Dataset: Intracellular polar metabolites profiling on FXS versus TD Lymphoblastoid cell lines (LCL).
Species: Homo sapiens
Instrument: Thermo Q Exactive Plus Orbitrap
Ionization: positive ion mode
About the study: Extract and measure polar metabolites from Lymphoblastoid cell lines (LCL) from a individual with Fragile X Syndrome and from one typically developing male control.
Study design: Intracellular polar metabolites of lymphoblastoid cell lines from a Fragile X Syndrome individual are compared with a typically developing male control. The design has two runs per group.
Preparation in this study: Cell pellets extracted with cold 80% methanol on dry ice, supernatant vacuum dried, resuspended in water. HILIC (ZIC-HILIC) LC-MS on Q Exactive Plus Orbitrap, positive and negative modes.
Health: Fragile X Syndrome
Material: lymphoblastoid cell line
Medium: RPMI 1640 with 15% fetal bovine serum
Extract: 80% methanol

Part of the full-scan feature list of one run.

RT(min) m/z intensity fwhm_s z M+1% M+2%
7.90 131.342 7.0e4 10 - - -
7.90 132.817 6.6e4 11 - - -
7.90 124.043 5.4e4 10 - - -
7.90 147.080 5.2e4 66 - - -
7.90 103.095 4.8e4 16 - - -
7.90 72.045 4.7e4 39 - - -
7.90 87.079 4.5e4 7 - - -
7.90 512.415 3.5e4 14 - - -
7.92 296.066 4.1e5 14 - - -
7.92 284.106 3.3e5 11 - - -
7.92 336.087 2.4e5 11 - - -
7.92 389.179 1.3e5 10 - - -
7.92 259.107 1.2e5 11 - - -
7.92 142.134 1.2e5 40 - - -
7.92 173.092 1.1e5 16 - - -
7.92 136.048 9.7e4 16 - - -
7.92 176.029 8.5e4 9 - - -
7.92 221.018 8.4e4 11 - - -
7.92 141.113 7.8e4 56 - - -
7.92 98.097 7.0e4 62 - - -
7.92 138.091 6.9e4 30 - - -
7.92 124.999 6.3e4 10 - - -
7.92 158.081 5.6e4 32 - - -
7.92 235.169 4.9e4 30 - - -
7.92 70.066 4.9e4 27 - - -
7.92 105.045 3.8e4 19 - - -
7.92 230.175 3.0e4 19 - - -
7.95 132.083 4.0e5 11 - - -
7.95 132.070 3.6e5 16 - - -
7.95 362.083 2.7e5 13 - - -
7.95 132.084 2.6e5 10 - - -
7.95 269.094 1.0e5 7 - - -
7.95 90.052 9.6e4 6 - - -
7.95 264.080 8.4e4 9 - - -
7.95 235.104 8.1e4 11 - - -
7.95 136.087 5.6e4 32 - - -
7.95 256.104 5.4e4 13 - - -
7.95 157.074 5.1e4 14 - - -
7.97 131.082 3.8e5 11 - - -
7.97 194.077 2.6e5 10 - - -
7.97 107.090 1.4e5 13 - - -
7.97 157.170 9.8e4 77 - - -
7.97 242.098 8.3e4 6 - - -
7.97 381.079 7.7e4 21 - - -
7.97 78.034 6.9e4 32 - - -
7.97 89.108 6.6e4 24 - - -
7.97 132.126 5.2e4 7 - - -
7.97 157.134 5.1e4 33 - - -
7.97 210.055 4.9e4 6 - - -
7.97 170.096 4.7e4 68 - - -
8.00 405.209 1.1e5 11 - - -
8.00 144.138 8.0e4 21 - - -
8.00 768.121 7.3e4 10 - - -
8.00 222.116 7.2e4 9 - - -
8.00 215.223 6.7e4 23 - - -
8.00 242.175 4.2e4 24 - - -
8.02 194.084 2.3e5 105 - - -
8.02 168.069 1.9e5 6 - - -
8.02 370.052 1.5e5 10 - - -
8.02 576.193 1.1e5 20 - - -
8.02 128.954 1.1e5 20 - - -
8.02 236.073 7.9e4 23 - - -
8.02 97.992 7.5e4 59 - - -
8.02 161.096 5.9e4 27 - - -
8.02 232.169 5.2e4 21 - - -
8.02 105.104 4.7e4 11 - - -
8.04 192.039 1.6e5 10 - - -
8.04 217.129 7.2e4 7 - - -
8.04 280.139 4.0e4 7 - - -
8.07 191.040 1.4e5 7 - - -
8.07 309.129 1.0e5 11 - - -
8.07 686.098 9.2e4 21 - - -
8.07 112.076 7.7e4 84 - - -
8.07 204.226 6.2e4 21 - - -
8.07 145.097 5.4e4 9 - - -
8.09 185.032 1.5e5 24 - - -
8.09 152.032 1.0e5 9 - - -
8.09 248.035 8.6e4 14 - - -
8.11 151.048 1.5e5 23 - - -
8.11 227.175 8.1e4 10 - - -
8.11 128.107 6.8e4 10 - - -
8.11 128.082 6.4e4 33 - - -
8.11 168.138 6.3e4 33 - - -
8.11 140.118 6.2e4 37 - - -
8.11 436.342 6.1e4 27 - - -
8.11 186.112 5.8e4 16 - - -
8.11 123.058 4.4e4 10 - - -
8.11 559.158 4.0e4 7 - - -
8.14 147.067 3.8e5 9 - - -
8.14 130.044 2.7e5 16 - - -
8.14 147.092 1.9e5 10 - - -
8.14 130.063 1.2e5 14 - - -
8.14 210.072 9.2e4 7 - - -
8.14 293.145 8.9e4 13 - - -
8.14 186.008 7.8e4 41 - - -
8.14 108.011 7.6e4 6 - - -
8.14 294.060 6.1e4 19 - - -
8.14 98.072 6.1e4 31 - - -
8.16 147.057 3.5e5 9 - - -
8.16 215.154 3.1e5 7 - - -
8.16 542.068 2.9e5 11 - - -
8.16 125.071 2.7e5 17 - - -
8.16 268.211 2.3e5 4 - - -
8.16 94.066 1.9e5 10 - - -
8.16 73.790 1.8e5 11 - - -
8.16 99.092 1.6e5 6 - - -
8.16 107.061 1.5e5 6 - - -
8.16 112.023 1.4e5 11 - - -
8.16 230.044 1.4e5 16 - - -
8.16 230.186 1.3e5 16 - - -
8.16 141.051 1.3e5 43 - - -
8.16 71.074 8.9e4 10 - - -
8.16 428.036 8.8e4 11 - - -
8.16 127.087 8.6e4 57 - - -
8.16 142.086 6.5e4 56 - - -
8.16 112.112 6.5e4 30 - - -
8.16 142.123 6.3e4 105 - - -
8.16 256.175 6.1e4 23 - - -
8.16 85.042 5.9e4 14 - - -
8.16 155.118 5.9e4 14 - - -
8.19 92.017 1.6e5 11 - - -
8.19 129.139 1.5e5 49 - - -
8.19 151.035 8.9e4 46 - - -
8.19 152.107 8.4e4 31 - - -
8.19 89.071 8.1e4 50 - - -
8.19 316.127 7.6e4 10 - - -
8.19 377.202 7.4e4 9 - - -
8.19 130.774 6.8e4 10 - - -
8.21 358.164 2.1e5 17 - - -
8.21 80.050 1.5e5 19 - - -
8.21 220.081 1.1e5 13 - - -
8.21 172.074 1.0e5 10 - - -
8.21 156.080 6.9e4 10 - - -
8.21 127.123 5.0e4 31 - - -
8.21 206.154 4.1e4 33 - - -
8.23 178.144 3.6e5 19 - - -
8.23 251.036 3.5e5 10 - - -
8.23 127.021 1.4e5 10 - - -
8.23 127.020 9.1e4 14 - - -
8.23 169.044 7.8e4 6 - - -
8.23 647.134 6.7e4 6 - - -
8.23 198.124 5.6e4 53 - - -
8.26 143.049 3.0e5 13 - - -
8.26 147.053 2.0e5 14 - - -
8.26 773.076 2.0e5 13 - - -
8.26 522.120 2.0e5 11 - - -
8.26 108.012 1.9e5 10 - - -
8.26 112.087 1.8e5 59 - - -
8.26 272.185 1.2e5 40 - - -
8.26 112.040 1.2e5 17 - - -
8.26 130.002 1.0e5 16 - - -
8.26 129.332 7.4e4 11 - - -
8.26 237.164 6.5e4 37 - - -
8.28 147.095 2.1e5 6 - - -
8.28 523.048 1.8e5 11 - - -
8.28 235.634 1.4e5 10 - - -
8.28 130.066 1.2e5 11 - - -
8.28 398.032 1.2e5 17 - - -
8.28 85.029 1.0e5 14 - - -
8.28 171.153 5.9e4 21 - - -
8.30 87.092 3.1e5 129 - - -
8.30 148.004 2.0e5 21 - - -
8.30 208.100 1.2e5 64 - - -
8.30 272.171 1.1e5 23 - - -
8.30 193.122 6.2e4 23 - - -
8.30 106.029 4.9e4 19 - - -
8.33 157.061 1.8e5 9 - - -
8.33 111.056 1.7e5 59 - - -
8.33 88.040 1.6e5 11 - - -
8.33 251.069 9.3e4 10 - - -
8.33 372.318 8.7e4 89 - - -
8.33 170.062 8.6e4 11 - - -
8.33 473.119 8.2e4 9 - - -
8.33 134.058 7.6e4 10 - - -
8.33 117.066 7.5e4 10 - - -
8.33 190.118 6.7e4 10 - - -
8.33 88.087 5.4e4 7 - - -
8.33 126.091 4.4e4 19 - - -
8.35 194.102 1.7e5 17 - - -
8.35 280.045 1.0e5 6 - - -
8.35 196.057 9.3e4 9 - - -
8.35 74.024 7.7e4 11 - - -
8.35 360.150 7.3e4 19 - - -
8.35 278.124 6.8e4 14 - - -
8.35 139.050 6.7e4 14 - - -
8.35 203.175 4.8e4 24 - - -
8.35 172.097 4.5e4 17 - - -
8.35 160.116 4.4e4 11 - - -
8.38 576.193 2.5e5 7 1 27 -
8.38 381.079 2.3e5 9 - - -
8.38 169.986 1.9e5 10 - - -
8.38 345.126 7.2e4 10 - - -
8.38 208.169 6.8e4 23 - - -
8.38 180.044 5.9e4 17 - - -
8.38 143.082 4.1e4 14 - - -
8.38 526.431 3.6e4 9 - - -
8.40 157.080 2.3e5 50 - - -
8.40 190.071 1.9e5 9 - - -
8.40 177.025 1.3e5 7 - - -
8.40 72.045 9.8e4 13 - - -
